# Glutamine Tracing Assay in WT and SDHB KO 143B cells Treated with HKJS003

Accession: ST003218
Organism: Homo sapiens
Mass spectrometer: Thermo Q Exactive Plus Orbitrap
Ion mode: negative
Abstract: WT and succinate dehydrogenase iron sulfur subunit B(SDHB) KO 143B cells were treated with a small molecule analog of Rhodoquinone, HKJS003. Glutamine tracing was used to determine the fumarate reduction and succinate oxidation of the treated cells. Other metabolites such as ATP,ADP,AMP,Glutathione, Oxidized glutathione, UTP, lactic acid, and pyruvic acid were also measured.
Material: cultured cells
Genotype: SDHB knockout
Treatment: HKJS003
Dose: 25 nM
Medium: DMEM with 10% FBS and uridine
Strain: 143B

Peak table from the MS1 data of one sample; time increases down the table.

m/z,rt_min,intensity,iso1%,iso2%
446.943,12.50,5.9e4,-,-
311.083,12.52,1.9e5,-,-
447.943,12.52,1.3e5,11,38
440.022,12.52,1.0e5,-,-
364.026,12.52,1.0e5,11,-
306.066,12.52,1.0e5,-,-
462.004,12.52,7.5e4,-,-
327.087,12.52,1.9e5,-,-
308.066,12.52,1.7e5,11,25
323.073,12.52,1.5e5,-,-
441.944,12.52,6.9e4,13,78
456.127,12.52,6.4e4,22,-
79.029,12.54,1.3e5,-,-
158.054,12.54,9.6e4,-,-
309.076,12.54,9.0e4,-,-
123.038,12.54,8.2e4,-,-
92.032,12.54,8.1e4,-,-
119.035,12.54,8.1e4,-,-
212.057,12.54,7.8e4,-,-
197.083,12.54,6.9e4,-,-
226.110,12.54,5.9e4,-,-
249.090,12.54,5.4e4,-,-
85.998,12.54,5.3e4,-,-
246.065,12.54,5.3e4,-,-
117.020,12.57,2.2e5,-,-
94.040,12.57,7.8e4,-,-
160.070,12.57,6.7e4,-,-
90.026,12.57,6.6e4,-,-
294.994,12.57,5.7e4,-,-
197.058,12.57,5.0e4,-,-
106.043,12.59,6.1e4,-,-
101.018,12.59,5.4e4,-,-
143.045,12.59,5.2e4,-,-
140.034,12.59,4.9e4,-,-
213.149,12.62,5.0e4,-,-
117.020,12.66,2.2e5,-,-
176.082,12.66,1.4e5,-,-
104.024,12.66,1.3e5,-,-
94.040,12.66,1.1e5,-,-
155.045,12.66,9.5e4,-,-
137.054,12.66,8.5e4,-,-
117.045,12.66,7.9e4,-,-
172.070,12.66,7.6e4,-,-
168.041,12.66,7.5e4,-,-
115.920,12.66,7.0e4,-,-
158.054,12.66,6.8e4,-,-
135.038,12.66,6.8e4,-,-
106.048,12.66,6.5e4,-,-
215.057,12.66,6.1e4,-,-
194.946,12.66,5.6e4,-,-
139.014,12.66,5.4e4,-,-
95.060,12.66,5.3e4,-,-
164.065,12.69,7.3e4,-,-
118.932,12.69,5.9e4,-,-
136.990,12.69,5.4e4,-,-
164.057,12.69,5.2e4,-,-
194.056,12.69,5.1e4,-,-
88.003,12.71,6.6e4,-,-
154.069,12.74,8.3e4,-,-
117.020,12.76,1.8e5,-,-
98.966,12.76,6.6e4,-,-
206.068,12.78,6.2e4,-,-
96.044,12.78,6.0e4,-,-
120.971,12.78,5.0e4,-,-
101.018,12.81,5.4e4,-,-
90.970,12.83,6.1e4,-,-
94.003,12.86,2.9e5,-,-
107.037,12.86,1.3e5,-,-
84.019,12.86,1.1e5,-,-
118.004,12.86,1.0e5,-,-
97.003,12.86,9.5e4,-,-
123.038,12.86,8.1e4,-,-
84.027,12.86,7.8e4,-,-
163.050,12.86,7.4e4,-,-
180.041,12.86,7.1e4,-,-
141.066,12.86,6.8e4,-,-
122.071,12.86,6.7e4,-,-
167.045,12.86,6.6e4,-,-
313.931,12.86,6.3e4,-,-
106.044,12.86,5.7e4,-,-
188.082,12.86,5.5e4,-,-
149.082,12.86,5.4e4,-,-
106.036,12.86,5.2e4,-,-
130.094,12.86,5.1e4,-,-
165.066,12.86,5.1e4,-,-
85.998,12.86,5.0e4,-,-
80.010,12.88,7.2e4,-,-
133.065,12.88,5.2e4,-,-
195.086,12.90,2.1e5,-,-
235.953,12.90,1.0e5,-,-
169.123,12.90,6.2e4,-,-
159.102,12.90,6.2e4,-,-
99.044,12.90,5.9e4,-,-
131.082,12.93,4.1e5,-,-
235.079,12.93,8.8e4,-,-
315.046,12.93,5.3e4,-,-
293.064,12.95,1.2e5,-,-
99.008,12.98,6.3e4,-,-
125.023,12.98,5.2e4,-,-
200.173,12.98,5.1e4,-,-
155.070,13.00,6.2e4,-,-
199.098,13.00,5.6e4,-,-
156.041,13.00,5.4e4,-,-
307.074,13.00,5.4e4,-,-
112.003,13.00,5.1e4,-,-
164.057,13.00,5.0e4,-,-
137.071,13.00,4.9e4,-,-
160.892,13.05,5.1e4,-,-
117.020,13.07,2.3e5,-,-
119.035,13.07,9.0e4,-,-
192.077,13.07,8.0e4,-,-
143.045,13.07,7.2e4,-,-
109.003,13.07,7.2e4,-,-
129.029,13.07,6.6e4,-,-
220.084,13.10,9.3e4,-,-
118.008,13.10,5.5e4,-,-
117.020,13.17,1.9e5,-,-
107.037,13.17,1.0e5,-,-
168.041,13.17,7.8e4,-,-
215.068,13.17,7.6e4,-,-
187.073,13.17,7.3e4,-,-
201.089,13.17,6.9e4,-,-
217.084,13.17,6.5e4,-,-
133.065,13.17,6.4e4,-,-
122.071,13.17,6.1e4,-,-
137.054,13.17,5.7e4,-,-
160.070,13.17,5.6e4,-,-
112.003,13.17,5.1e4,-,-
85.998,13.17,4.9e4,-,-
132.039,13.19,7.5e4,-,-
93.045,13.19,6.0e4,-,-
194.057,13.19,5.4e4,-,-
196.928,13.22,6.6e4,-,-
130.094,13.22,6.3e4,-,-
160.892,13.29,5.2e4,-,-
150.001,13.29,5.0e4,-,-
117.020,13.31,1.8e5,-,-
196.910,13.31,7.1e4,-,-
129.030,13.31,6.1e4,-,-
190.081,13.31,5.4e4,-,-
107.037,13.34,1.1e5,-,-
118.932,13.34,6.7e4,-,-
133.013,13.34,5.2e4,-,-
106.048,13.34,4.9e4,-,-
294.831,13.36,6.1e4,-,-
136.949,13.41,5.9e4,-,-
88.003,13.43,5.2e4,-,-
95.060,13.46,5.0e4,-,-
112.936,13.51,3.0e5,-,-
215.068,13.51,7.3e4,-,-
140.034,13.51,5.1e4,-,-
117.020,13.53,2.0e5,-,-
104.024,13.53,1.4e5,-,-
201.089,13.53,9.2e4,-,-
212.057,13.53,9.1e4,-,-
144.019,13.53,8.7e4,-,-
97.003,13.53,8.6e4,-,-
158.054,13.53,8.4e4,-,-
206.068,13.53,7.8e4,-,-
215.057,13.53,7.8e4,-,-
135.038,13.53,7.8e4,-,-
164.065,13.53,7.7e4,-,-
121.059,13.53,6.7e4,-,-
72.992,13.53,6.5e4,-,-
160.070,13.53,6.5e4,-,-
194.057,13.53,6.4e4,-,-
164.057,13.53,6.3e4,-,-
163.051,13.53,6.2e4,-,-
176.065,13.53,5.8e4,-,-
92.032,13.53,5.8e4,-,-
186.041,13.53,5.2e4,-,-
132.039,13.55,8.1e4,-,-
108.032,13.55,7.0e4,-,-
153.091,13.55,6.7e4,-,-
122.071,13.55,6.0e4,-,-
178.073,13.55,5.9e4,-,-
150.001,13.55,5.3e4,-,-
199.097,13.55,4.9e4,-,-
169.123,13.58,5.3e4,-,-
140.965,13.60,5.2e4,-,-
98.966,13.60,4.9e4,-,-
196.928,13.63,5.0e4,-,-
216.853,13.68,1.2e5,-,-
151.039,13.68,5.4e4,-,-
154.959,13.68,5.0e4,-,-
130.050,13.68,4.9e4,-,-
188.082,13.75,5.1e4,-,-
98.966,13.77,5.1e4,-,-
119.035,13.80,8.9e4,-,-
174.041,13.80,8.7e4,-,-
144.019,13.80,8.4e4,-,-
93.000,13.80,8.3e4,-,-
213.149,13.80,6.7e4,-,-
106.036,13.80,6.5e4,-,-
139.014,13.80,6.2e4,-,-
181.072,13.80,5.3e4,-,-
124.014,13.82,6.2e4,-,-
176.941,13.82,6.0e4,-,-
88.003,13.82,4.9e4,-,-
197.083,13.87,6.9e4,-,-
136.961,13.87,6.3e4,-,-
117.020,13.89,2.8e5,-,-
220.084,13.89,8.8e4,-,-
93.045,13.89,8.2e4,-,-
187.073,13.89,7.6e4,-,-
206.068,13.89,7.3e4,-,-
163.050,13.89,7.2e4,-,-
176.065,13.89,7.1e4,-,-
121.059,13.89,6.9e4,-,-
122.071,13.89,6.9e4,-,-
294.111,13.89,6.2e4,-,-
242.068,13.89,6.1e4,-,-
192.089,13.89,5.5e4,-,-
137.071,13.89,5.4e4,-,-
181.051,13.89,5.4e4,-,-
187.081,13.89,5.3e4,-,-
265.085,13.89,5.1e4,-,-
165.066,13.89,5.1e4,-,-
96.019,13.89,4.9e4,-,-
109.003,13.92,8.5e4,-,-
72.992,13.92,7.0e4,-,-
215.068,13.92,6.9e4,-,-
141.066,13.92,6.0e4,-,-
96.044,13.92,5.7e4,-,-
131.043,13.92,5.7e4,-,-
216.052,13.92,5.5e4,-,-
209.068,13.92,4.9e4,-,-
112.003,13.97,6.6e4,-,-
87.039,13.97,5.8e4,-,-
133.065,13.97,5.5e4,-,-
140.034,13.97,5.2e4,-,-
204.052,13.97,5.0e4,-,-
196.928,14.01,5.4e4,-,-
151.039,14.01,5.1e4,-,-
215.057,14.04,7.0e4,-,-
117.020,14.06,2.9e5,-,-
132.039,14.06,1.0e5,-,-
143.045,14.06,6.2e4,-,-
181.072,14.06,5.8e4,-,-
216.052,14.06,5.8e4,-,-
149.082,14.06,5.6e4,-,-
199.098,14.06,5.2e4,-,-
92.013,14.06,5.2e4,-,-
115.029,14.09,9.4e4,-,-
127.039,14.09,6.1e4,-,-
131.043,14.09,5.8e4,-,-
197.058,14.09,5.7e4,-,-
181.051,14.09,5.4e4,-,-
130.094,14.09,5.0e4,-,-
186.041,14.09,5.0e4,-,-
176.941,14.11,8.2e4,-,-
164.115,14.11,7.2e4,-,-
111.044,14.11,6.6e4,-,-
99.044,14.11,6.0e4,-,-
119.043,14.11,5.4e4,-,-
74.992,14.13,1.4e5,-,-
106.048,14.13,7.3e4,-,-
186.067,14.13,7.3e4,-,-
95.060,14.13,6.6e4,-,-
106.044,14.13,5.5e4,-,-
168.077,14.13,5.4e4,-,-
145.097,14.16,6.0e4,-,-
113.060,14.18,6.1e4,-,-
155.070,14.18,4.9e4,-,-
196.928,14.18,4.9e4,-,-
118.050,14.21,7.2e4,-,-
80.010,14.21,6.4e4,-,-
200.173,14.21,5.3e4,-,-
150.001,14.21,5.2e4,-,-
118.008,14.23,7.6e4,-,-
169.086,14.23,6.2e4,-,-
154.959,14.23,5.7e4,-,-
194.939,14.26,4.9e4,-,-
117.020,14.28,3.2e5,-,-
76.003,14.28,2.3e5,-,-
242.105,14.28,1.3e5,-,-
84.027,14.28,8.2e4,-,-
160.070,14.28,7.5e4,-,-
76.987,14.28,6.5e4,-,-
222.078,14.28,6.3e4,-,-
238.073,14.28,5.5e4,-,-
283.095,14.28,5.3e4,-,-
143.045,14.28,5.1e4,-,-
109.003,14.33,7.6e4,-,-
112.003,14.33,6.0e4,-,-
136.949,14.35,5.6e4,-,-
168.077,14.35,5.5e4,-,-
90.026,14.38,6.5e4,-,-
169.086,14.38,5.0e4,-,-
197.083,14.40,8.2e4,-,-
186.067,14.40,7.5e4,-,-
216.052,14.40,6.6e4,-,-
186.041,14.40,6.3e4,-,-
133.991,14.40,5.4e4,-,-
131.060,14.40,5.0e4,-,-
111.008,14.43,5.7e4,-,-
155.070,14.43,5.1e4,-,-
167.045,14.45,8.8e4,-,-
187.073,14.45,8.2e4,-,-
217.084,14.45,7.4e4,-,-
174.030,14.45,6.6e4,-,-
132.031,14.45,6.4e4,-,-
188.046,14.45,6.4e4,-,-
122.071,14.45,6.2e4,-,-
164.115,14.45,5.9e4,-,-
204.052,14.45,5.9e4,-,-
196.910,14.45,5.7e4,-,-
137.071,14.45,5.7e4,-,-
140.071,14.45,5.2e4,-,-
194.939,14.45,4.9e4,-,-
125.023,14.50,5.5e4,-,-
131.090,14.52,6.1e4,-,-
124.014,14.52,5.7e4,-,-
196.928,14.55,5.0e4,-,-
116.042,14.57,6.9e4,-,-
87.039,14.57,5.9e4,-,-
140.965,14.57,5.5e4,-,-
235.953,14.59,7.3e4,-,-
139.062,14.59,6.5e4,-,-
158.054,14.59,6.3e4,-,-
160.070,14.59,5.6e4,-,-
207.052,14.59,5.5e4,-,-
188.082,14.59,5.2e4,-,-
140.034,14.59,5.2e4,-,-
156.066,14.59,5.0e4,-,-
143.045,14.59,4.9e4,-,-
215.068,14.62,6.8e4,-,-
119.043,14.62,6.0e4,-,-
90.922,14.62,5.0e4,-,-
186.157,14.62,4.9e4,-,-
90.026,14.64,5.1e4,-,-
99.008,14.64,4.9e4,-,-
144.019,14.67,7.7e4,-,-
206.068,14.67,7.0e4,-,-
163.050,14.67,6.6e4,-,-
188.046,14.67,5.8e4,-,-
122.071,14.67,5.8e4,-,-
187.081,14.67,5.2e4,-,-
117.020,14.69,2.5e5,-,-
230.068,14.69,1.1e5,-,-
112.003,14.69,8.6e4,-,-
172.070,14.69,8.2e4,-,-
123.038,14.69,8.2e4,-,-
181.072,14.69,6.6e4,-,-
217.084,14.69,6.0e4,-,-
72.992,14.69,5.6e4,-,-
137.071,14.69,5.5e4,-,-
88.003,14.69,5.3e4,-,-
131.043,14.69,5.2e4,-,-
165.066,14.69,4.9e4,-,-
136.961,14.72,5.7e4,-,-
155.070,14.74,5.5e4,-,-
136.949,14.76,5.1e4,-,-
164.057,14.79,7.0e4,-,-
93.045,14.79,5.7e4,-,-
85.998,14.86,5.4e4,-,-
160.892,14.86,5.1e4,-,-
117.020,14.88,2.6e5,-,-
111.008,14.88,5.3e4,-,-
140.071,14.88,5.1e4,-,-
220.084,14.91,9.2e4,-,-
213.149,14.93,6.3e4,-,-
140.965,14.93,5.4e4,-,-
216.928,14.93,4.9e4,-,-
90.922,14.96,5.4e4,-,-
117.020,14.98,2.9e5,-,-
118.004,14.98,1.1e5,-,-
220.084,14.98,1.1e5,-,-
192.077,14.98,1.1e5,-,-
119.035,14.98,1.0e5,-,-
182.047,14.98,9.9e4,-,-
182.056,14.98,9.7e4,-,-
117.045,14.98,9.0e4,-,-
108.032,14.98,8.3e4,-,-
109.003,14.98,8.3e4,-,-
215.068,14.98,8.1e4,-,-
217.084,14.98,7.8e4,-,-
167.045,14.98,7.8e4,-,-
206.068,14.98,7.4e4,-,-
144.019,14.98,7.4e4,-,-
153.066,14.98,7.4e4,-,-
156.041,14.98,7.2e4,-,-
106.036,14.98,7.2e4,-,-
121.003,14.98,7.1e4,-,-
207.052,14.98,6.8e4,-,-
186.067,14.98,6.8e4,-,-
186.041,14.98,6.8e4,-,-
163.050,14.98,6.7e4,-,-
149.082,14.98,6.7e4,-,-
197.083,14.98,6.6e4,-,-
160.070,14.98,6.5e4,-,-
181.072,14.98,6.5e4,-,-
204.052,14.98,6.4e4,-,-
137.071,14.98,6.4e4,-,-
140.034,14.98,6.2e4,-,-
125.071,14.98,5.9e4,-,-
161.035,14.98,5.8e4,-,-
123.067,14.98,5.5e4,-,-
233.104,14.98,5.4e4,-,-
281.116,14.98,5.2e4,-,-
